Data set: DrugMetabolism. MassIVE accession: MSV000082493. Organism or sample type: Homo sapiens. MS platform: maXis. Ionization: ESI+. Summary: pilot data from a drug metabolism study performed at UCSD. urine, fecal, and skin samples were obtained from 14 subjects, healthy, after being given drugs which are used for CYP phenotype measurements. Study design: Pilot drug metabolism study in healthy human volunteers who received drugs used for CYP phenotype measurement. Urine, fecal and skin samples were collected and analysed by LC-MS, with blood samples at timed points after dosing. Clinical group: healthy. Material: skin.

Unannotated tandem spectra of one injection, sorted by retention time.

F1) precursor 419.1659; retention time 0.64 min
419.167 100%
417.260 11%
335.011 12%
321.064 8%
280.057 9%
255.027 9%
247.044 9%
205.087 8%
113.068 65%
87.035 16%

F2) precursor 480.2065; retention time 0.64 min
383.056 8%
348.863 7%
337.104 26%
299.113 6%
270.070 8%
214.973 8%
167.093 19%
166.085 100%
135.114 7%
120.078 23%

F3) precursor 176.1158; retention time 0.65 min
176.115 100%
149.025 7%
139.060 8%
135.077 6%
129.081 8%
122.970 6%
115.069 8%
99.036 12%
94.058 9%
87.040 7%

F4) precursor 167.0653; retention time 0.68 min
167.066 34%
149.047 6%
131.042 4%
125.982 5%
121.994 3%
121.081 10%
120.077 100%
119.034 2%
118.005 3%
84.955 5%

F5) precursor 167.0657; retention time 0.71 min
167.068 100%
163.021 17%
150.056 6%
143.102 7%
134.038 10%
121.081 9%
120.075 15%
87.038 5%
84.954 16%
81.063 7%

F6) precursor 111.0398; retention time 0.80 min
111.040 100%
99.006 10%
87.000 7%

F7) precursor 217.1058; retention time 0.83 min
217.104 100%
189.056 6%
187.046 8%
178.996 5%
177.049 7%
175.107 4%
174.097 3%
151.109 5%
149.012 4%
105.026 4%

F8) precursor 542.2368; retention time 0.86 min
487.203 1%
339.110 4%
338.106 22%
337.105 100%
233.087 1%
229.124 2%
228.119 17%

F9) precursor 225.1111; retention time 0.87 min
225.112 100%
207.130 6%
206.142 8%
188.123 6%
178.036 6%
170.116 8%
165.114 7%
113.053 8%
105.025 8%
76.072 9%

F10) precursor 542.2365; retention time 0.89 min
540.257 1%
448.170 1%
406.166 1%
342.038 1%
339.106 3%
338.107 29%
337.105 100%
280.116 1%
229.124 4%
228.119 12%

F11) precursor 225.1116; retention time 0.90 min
225.111 100%
209.143 9%
207.097 5%
204.102 6%
201.961 5%
188.127 6%
172.997 5%
172.962 5%
163.072 7%
107.082 5%

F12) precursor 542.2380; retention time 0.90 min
378.087 1%
360.067 1%
339.116 1%
338.108 23%
337.106 100%
337.060 2%
233.077 2%
229.124 2%
228.121 14%
228.082 1%
